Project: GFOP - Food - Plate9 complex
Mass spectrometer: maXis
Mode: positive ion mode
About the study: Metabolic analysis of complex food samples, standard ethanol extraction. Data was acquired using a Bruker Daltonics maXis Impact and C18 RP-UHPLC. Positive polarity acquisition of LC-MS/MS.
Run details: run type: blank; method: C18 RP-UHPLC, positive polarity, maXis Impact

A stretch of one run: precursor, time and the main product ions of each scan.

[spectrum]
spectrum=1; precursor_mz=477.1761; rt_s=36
|MZ|Rel. Int.|
|---:|---:|
|128.0021|31|
|146.0128|33|
|164.0236|40|
|182.0353|46|
|200.0593|44|
|218.0715|92|
|228.0535|34|
|236.0825|135|
|240.0511|23|
|242.0970|28|
|246.0645|42|
|258.0656|220|
|259.0734|30|
|276.0759|999|
|277.0786|111|
|294.0868|299|
|295.0886|49|
|347.1126|24|
|411.1441|22|
|429.1533|28|
|459.1635|76|
|460.1641|37|
|477.1755|270|

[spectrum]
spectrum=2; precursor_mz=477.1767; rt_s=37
|MZ|Rel. Int.|
|---:|---:|
|128.0025|26|
|146.0121|55|
|164.0224|52|
|200.0576|29|
|218.0690|46|
|236.0793|147|
|246.0615|32|
|258.0646|179|
|267.0691|25|
|276.0753|999|
|277.0791|111|
|278.0823|21|
|294.0864|269|
|295.0903|42|
|347.1107|26|
|429.1532|22|
|459.1645|53|
|460.1740|23|
|477.1754|314|

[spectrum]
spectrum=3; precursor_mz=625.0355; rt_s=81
|MZ|Rel. Int.|
|---:|---:|
|475.9941|22|
|477.9897|40|
|540.0052|102|
|558.0167|40|
|622.0286|999|
|623.0315|175|

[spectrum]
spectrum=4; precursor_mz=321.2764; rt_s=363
|MZ|Rel. Int.|
|---:|---:|
|127.0717|51|
|209.1510|999|
|210.1535|126|
|321.2761|122|

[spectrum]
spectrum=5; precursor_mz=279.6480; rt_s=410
|MZ|Rel. Int.|
|---:|---:|
|86.0970|72|
|104.1065|234|
|124.9998|161|
|131.0029|180|
|131.0508|94|
|133.0636|264|
|148.0090|69|
|149.0149|115|
|154.9408|94|
|172.9515|201|
|180.9568|152|
|184.0738|999|
|189.0570|301|
|190.9633|138|
|198.9681|195|
|210.9695|76|
|216.9792|244|
|228.9791|69|
|244.0246|78|

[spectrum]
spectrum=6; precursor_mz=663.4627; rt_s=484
|MZ|Rel. Int.|
|---:|---:|
|133.0854|15|
|622.0259|111|
|663.4656|999|

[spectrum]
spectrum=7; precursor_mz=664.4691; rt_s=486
|MZ|Rel. Int.|
|---:|---:|
|184.0747|40|
|622.0296|413|
|623.0344|44|
|662.4387|39|
|664.4698|999|

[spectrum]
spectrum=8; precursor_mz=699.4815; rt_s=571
|MZ|Rel. Int.|
|---:|---:|
|175.1327|68|
|186.1235|56|
|337.1085|65|
|447.2941|51|
|699.4741|999|

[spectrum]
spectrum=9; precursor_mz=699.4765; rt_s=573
|MZ|Rel. Int.|
|---:|---:|
|447.2924|37|
|699.4754|999|

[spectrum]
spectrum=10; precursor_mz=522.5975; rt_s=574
|MZ|Rel. Int.|
|---:|---:|
|270.3210|51|
|522.5990|999|

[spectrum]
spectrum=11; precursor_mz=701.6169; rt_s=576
|MZ|Rel. Int.|
|---:|---:|
|184.0741|77|
|355.2974|54|
|384.3262|999|
|385.3297|215|
|386.3305|63|
|401.3522|528|
|402.3560|179|
|665.5959|231|
|666.5990|115|
|667.6025|51|
|698.4648|171|
|698.9666|154|
|699.4820|227|
|699.9856|217|

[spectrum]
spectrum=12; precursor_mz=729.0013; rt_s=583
|MZ|Rel. Int.|
|---:|---:|
|184.0742|59|
|186.1244|57|
|389.2542|43|
|447.2884|43|
|621.4186|50|
|727.4370|40|
|727.4896|89|
|728.9960|999|

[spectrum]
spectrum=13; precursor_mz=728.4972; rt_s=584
|MZ|Rel. Int.|
|---:|---:|
|117.0916|35|
|175.1321|33|
|337.1002|47|
|389.2504|63|
|447.3065|37|
|621.4300|32|
|679.4564|41|
|728.4969|999|

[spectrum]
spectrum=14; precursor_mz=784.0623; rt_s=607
|MZ|Rel. Int.|
|---:|---:|
|184.0737|999|
|185.0780|52|

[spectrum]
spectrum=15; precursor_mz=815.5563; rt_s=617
|MZ|Rel. Int.|
|---:|---:|
|124.9986|24|
|184.0739|999|
|185.0767|48|
|389.2533|24|
|505.3265|25|
|737.5037|24|
|813.6882|28|
|815.5601|476|

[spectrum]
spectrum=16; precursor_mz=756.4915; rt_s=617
|MZ|Rel. Int.|
|---:|---:|
|87.0440|28|
|184.0739|999|
|417.2450|47|
|733.4984|60|
|756.4915|879|

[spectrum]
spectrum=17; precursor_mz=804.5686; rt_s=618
|MZ|Rel. Int.|
|---:|---:|
|99.0789|32|
|117.0906|130|
|175.1318|119|
|184.0745|999|
|185.0759|68|
|186.1231|53|
|233.1755|53|
|313.1966|39|
|389.2512|71|
|445.2827|52|
|447.2877|110|
|448.2945|38|
|505.3386|66|
|561.3582|34|
|563.3804|121|
|619.4002|38|
|621.4211|92|
|626.5856|37|
|679.4641|66|
|737.5100|90|
|795.5418|33|
|796.5442|49|
|802.6371|82|

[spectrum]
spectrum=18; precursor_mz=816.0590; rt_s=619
|MZ|Rel. Int.|
|---:|---:|
|117.0922|28|
|184.0733|999|
|185.0762|40|
|186.1272|22|
|337.1080|63|
|389.2510|30|
|447.2982|37|
|505.3321|27|
|563.3765|24|
|633.5860|38|
|679.4630|25|
|737.4966|22|
|795.5469|20|
|813.6774|28|
|814.5498|117|
|816.0605|867|

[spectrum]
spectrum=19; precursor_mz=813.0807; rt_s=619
|MZ|Rel. Int.|
|---:|---:|
|99.0798|25|
|117.0929|30|
|124.9968|24|
|184.0737|999|
|185.0767|61|
|186.1277|25|
|215.1490|22|
|233.1796|20|
|337.1058|46|
|505.3357|38|
|563.3820|25|
|621.4183|22|
|626.5919|28|
|679.4618|21|
|737.5002|21|
|750.5829|26|
|751.5742|34|
|809.6579|36|
|810.5997|32|
|810.6534|24|

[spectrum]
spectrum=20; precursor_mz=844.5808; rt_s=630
|MZ|Rel. Int.|
|---:|---:|
|117.0910|17|
|157.1027|18|
|157.1207|24|
|175.1344|22|
|186.1255|29|
|302.2079|16|
|313.1951|17|
|331.2084|27|
|337.1143|18|
|389.2528|26|
|447.2930|26|
|505.3329|37|
|563.3744|22|
|679.4446|21|
|679.4739|26|
|737.5120|27|
|842.6068|16|
|844.5834|999|

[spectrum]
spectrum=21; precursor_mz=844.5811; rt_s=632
|MZ|Rel. Int.|
|---:|---:|
|117.0913|24|
|157.1037|32|
|175.1332|37|
|186.1223|35|
|215.1415|22|
|331.2175|17|
|389.2516|48|
|447.2969|30|
|505.3345|51|
|563.3760|50|
|621.4137|34|
|659.5936|20|
|679.4591|45|
|737.4966|29|
|795.5463|21|
|844.5815|999|

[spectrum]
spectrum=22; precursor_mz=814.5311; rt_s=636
|MZ|Rel. Int.|
|---:|---:|
|184.0739|999|
|185.0801|75|
|417.2474|32|
|475.2777|38|
|591.3651|34|
|649.4019|43|
|707.4523|42|
|791.5287|41|
|812.0389|33|
|814.5349|887|

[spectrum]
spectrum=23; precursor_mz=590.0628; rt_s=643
|MZ|Rel. Int.|
|---:|---:|
|310.3097|57|
|559.0184|94|
|587.5425|92|
|590.0639|999|

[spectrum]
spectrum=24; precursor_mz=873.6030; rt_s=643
|MZ|Rel. Int.|
|---:|---:|
|175.1353|23|
|184.0737|25|
|186.1252|36|
|190.9045|26|
|389.2481|39|
|447.2797|26|
|505.3357|42|
|563.3768|43|
|621.4269|38|
|679.4631|27|
|737.4979|38|
|795.5484|34|
|796.5427|19|
|871.7310|55|
|873.5997|999|

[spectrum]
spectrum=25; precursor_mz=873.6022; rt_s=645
|MZ|Rel. Int.|
|---:|---:|
|117.0911|28|
|157.1031|31|
|184.0732|20|
|190.9037|17|
|203.0487|23|
|389.2484|56|
|390.2448|22|
|447.2957|31|
|505.3333|34|
|563.3788|45|
|564.3826|25|
|621.4176|22|
|622.4318|24|
|679.4521|34|
|737.5053|47|
|795.5413|17|
|853.5936|16|
|870.7194|17|
|871.7277|39|
|873.6012|999|

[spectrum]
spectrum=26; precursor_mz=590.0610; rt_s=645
|MZ|Rel. Int.|
|---:|---:|
|310.3052|57|
|447.2884|65|
|505.3401|48|
|563.3791|52|
|587.5455|91|
|588.5527|60|
|590.0629|999|

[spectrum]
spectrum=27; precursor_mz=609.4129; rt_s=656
|MZ|Rel. Int.|
|---:|---:|
|310.3094|33|
|371.2451|46|
|409.2679|56|
|438.8027|53|
|447.2942|61|
|505.3404|33|
|525.3541|35|
|563.3737|36|
|609.4130|999|

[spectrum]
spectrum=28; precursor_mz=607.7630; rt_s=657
|MZ|Rel. Int.|
|---:|---:|
|310.3101|652|
|409.2704|586|
|438.2932|586|
|447.2941|999|
|563.3862|746|

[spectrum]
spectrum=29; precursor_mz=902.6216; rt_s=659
|MZ|Rel. Int.|
|---:|---:|
|157.1006|21|
|175.1294|38|
|186.1237|32|
|215.1483|23|
|331.2055|30|
|389.2565|22|
|447.2896|31|
|505.3380|34|
|563.3661|34|
|621.4105|24|
|679.4544|28|
|680.4727|19|
|731.6068|25|
|732.6251|23|
|737.5079|29|
|795.5470|17|
|853.5923|24|
|902.6229|999|

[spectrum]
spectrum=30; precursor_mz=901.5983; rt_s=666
|MZ|Rel. Int.|
|---:|---:|
|87.0436|55|
|99.0828|22|
|157.1218|31|
|341.1928|24|
|417.2439|39|
|475.2829|33|
|533.3085|25|
|533.3499|29|
|534.3358|32|
|591.3666|25|
|649.4050|33|
|650.3994|23|
|707.4581|50|
|731.6176|54|
|732.6170|22|
|765.5129|38|
|823.5443|43|
|897.7527|28|
|898.7574|26|
|899.1166|23|
|899.6175|40|
|899.7632|28|
|901.5981|999|

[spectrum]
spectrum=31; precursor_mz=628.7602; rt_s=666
|MZ|Rel. Int.|
|---:|---:|
|331.2074|46|
|365.1288|54|
|447.2949|51|
|513.2592|56|
|628.7578|999|

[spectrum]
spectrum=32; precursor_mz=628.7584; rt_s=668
|MZ|Rel. Int.|
|---:|---:|
|191.9072|29|
|313.1989|34|
|409.2699|53|
|447.2923|38|
|505.3405|28|
|525.3286|29|
|628.7587|999|

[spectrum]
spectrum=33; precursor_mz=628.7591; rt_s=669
|MZ|Rel. Int.|
|---:|---:|
|351.2234|21|
|380.2448|22|
|389.2478|29|
|409.2621|34|
|429.2776|22|
|438.7930|21|
|447.2991|23|
|467.3101|23|
|505.3275|30|
|563.3794|32|
|621.4235|33|
|628.7593|999|

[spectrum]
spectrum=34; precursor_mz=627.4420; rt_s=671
|MZ|Rel. Int.|
|---:|---:|
|351.2255|122|
|389.2560|105|
|409.2613|116|
|447.2940|218|
|467.3118|108|
|496.3378|96|
|505.3375|191|
|542.0240|78|
|554.8747|83|
|563.3746|176|
|621.4248|180|
|624.0356|999|
|624.3917|181|
|625.0386|183|
|625.3015|95|
|625.3954|137|

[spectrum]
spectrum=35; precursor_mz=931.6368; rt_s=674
|MZ|Rel. Int.|
|---:|---:|
|87.0455|31|
|157.1053|39|
|215.1445|36|
|389.2528|28|
|533.3234|42|
|534.3417|28|
|563.3718|42|
|575.4996|27|
|591.3771|44|
|649.4193|27|
|679.4642|43|
|737.5133|30|
|795.5381|27|
|853.5703|24|
|928.1232|36|
|928.6424|34|
|931.6360|999|

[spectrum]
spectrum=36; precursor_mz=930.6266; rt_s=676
|MZ|Rel. Int.|
|---:|---:|
|87.0446|37|
|117.0911|46|
|258.1639|30|
|359.2068|45|
|417.2563|38|
|475.2886|70|
|533.3361|39|
|591.3759|38|
|592.3708|30|
|649.4078|67|
|707.4615|48|
|737.4902|37|
|759.6672|31|
|760.6477|46|
|795.5359|30|
|823.5443|42|
|928.1359|37|
|928.6417|64|
|930.6169|999|

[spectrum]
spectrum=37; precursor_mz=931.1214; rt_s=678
|MZ|Rel. Int.|
|---:|---:|
|87.0437|39|
|200.1183|36|
|258.1726|31|
|475.2859|80|
|533.3363|39|
|591.3712|66|
|649.4155|40|
|650.4086|36|
|707.4420|35|
|928.1284|35|
|928.6360|40|
|931.1188|999|

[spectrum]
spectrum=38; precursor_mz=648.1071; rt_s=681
|MZ|Rel. Int.|
|---:|---:|
|157.1053|47|
|264.2757|45|
|337.1098|99|
|448.2922|48|
|648.1054|999|

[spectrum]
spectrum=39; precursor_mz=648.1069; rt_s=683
|MZ|Rel. Int.|
|---:|---:|
|117.0923|28|
|313.1970|27|
|337.1037|67|
|351.2204|28|
|380.2443|32|
|409.2587|29|
|438.2863|37|
|447.2948|54|
|496.3253|28|
|505.3387|64|
|563.3827|27|
|621.4259|25|
|648.1084|999|

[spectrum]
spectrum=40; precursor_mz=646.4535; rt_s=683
|MZ|Rel. Int.|
|---:|---:|
|331.1917|427|
|337.0990|837|
|342.2238|475|
|351.2210|427|
|371.2415|410|
|380.2457|459|
|389.2514|443|
|409.2688|886|
|409.7658|751|
|438.2927|999|
|447.2984|983|
|467.3142|680|
|505.3339|459|
|563.3783|886|
|621.4196|599|

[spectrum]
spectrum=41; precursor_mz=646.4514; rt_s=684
|MZ|Rel. Int.|
|---:|---:|
|331.2117|953|
|337.1082|807|
|380.2468|999|
|389.2572|741|
|409.2685|966|
|438.7921|615|
|447.3011|503|
|467.3180|562|
|496.8367|509|
|505.3348|780|
|525.3472|847|
|583.3851|628|
|621.4216|542|

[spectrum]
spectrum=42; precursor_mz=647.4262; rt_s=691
|MZ|Rel. Int.|
|---:|---:|
|337.1015|239|
|409.7688|99|
|563.3787|96|
|632.4218|120|
|647.4223|999|

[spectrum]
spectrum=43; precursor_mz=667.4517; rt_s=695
|MZ|Rel. Int.|
|---:|---:|
|666.7734|393|
|667.1106|360|
|667.3652|76|
|667.4493|911|
|667.5282|59|
|667.7213|94|
|667.7881|999|

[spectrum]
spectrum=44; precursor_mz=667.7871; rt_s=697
|MZ|Rel. Int.|
|---:|---:|
|394.2506|33|
|438.2965|34|
|525.3486|33|
|667.7886|999|

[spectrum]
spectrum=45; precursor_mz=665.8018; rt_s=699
|MZ|Rel. Int.|
|---:|---:|
|380.2454|922|
|389.2455|755|
|438.2933|734|
|447.2964|692|
|475.2826|999|
|563.3803|873|
|591.3674|894|
|621.4148|839|
|622.4141|573|
|649.4077|552|
|652.1061|803|

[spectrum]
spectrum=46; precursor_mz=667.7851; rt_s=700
|MZ|Rel. Int.|
|---:|---:|
|87.0450|23|
|117.0908|19|
|186.1171|19|
|342.2254|22|
|351.2315|20|
|371.2391|25|
|380.2451|36|
|380.7446|16|
|409.2718|32|
|438.2865|21|
|447.2964|30|
|467.3067|25|
|475.2679|19|
|481.3044|18|
|487.3215|16|
|505.3243|27|
|525.3419|19|
|525.8522|16|
|533.3261|23|
|563.3725|25|
|621.4211|25|
|649.4083|17|
|651.4280|42|
|651.7631|30|
|667.7867|999|

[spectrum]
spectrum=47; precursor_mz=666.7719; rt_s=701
|MZ|Rel. Int.|
|---:|---:|
|87.0410|41|
|175.1301|40|
|186.1215|44|
|371.2448|62|
|380.2496|43|
|389.2497|49|
|409.2750|65|
|417.2427|55|
|438.2923|68|
|447.2916|56|
|467.3111|83|
|481.3056|49|
|496.3208|66|
|505.3405|85|
|510.3264|45|
|533.3254|63|
|563.3826|53|
|591.3663|51|
|621.4196|76|
|651.4395|57|
|666.7704|999|

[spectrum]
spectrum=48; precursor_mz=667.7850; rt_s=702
|MZ|Rel. Int.|
|---:|---:|
|117.0857|16|
|273.1871|18|
|380.2478|19|
|409.2666|45|
|438.2905|38|
|438.7859|17|
|447.2964|21|
|452.2900|17|
|467.3048|27|
|467.8031|31|
|475.2999|15|
|497.3438|20|
|505.3306|25|
|525.3514|17|
|563.3769|35|
|564.3736|16|
|621.4128|21|
|649.4150|16|
|651.4304|29|
|652.1039|18|
|667.7871|999|

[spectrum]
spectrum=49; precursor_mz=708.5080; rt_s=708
|MZ|Rel. Int.|
|---:|---:|
|439.2033|84|
|495.2660|492|
|496.2708|166|
|497.2716|44|
|551.3284|890|
|552.3300|349|
|553.3326|51|
|607.3910|999|
|608.3936|512|
|609.3920|89|
|663.4546|963|
|664.4547|418|
|665.4583|129|
|705.4628|34|
|705.7899|42|
|706.1293|47|
|708.5155|34|

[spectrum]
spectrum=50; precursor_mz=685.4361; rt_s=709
|MZ|Rel. Int.|
|---:|---:|
|685.4363|999|

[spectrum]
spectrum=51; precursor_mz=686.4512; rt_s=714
|MZ|Rel. Int.|
|---:|---:|
|87.0448|27|
|255.1573|25|
|417.2414|26|
|452.2911|27|
|475.2899|40|
|481.3116|41|
|533.3161|23|
|670.7857|50|
|671.1190|27|
|683.4254|33|
|686.4482|999|
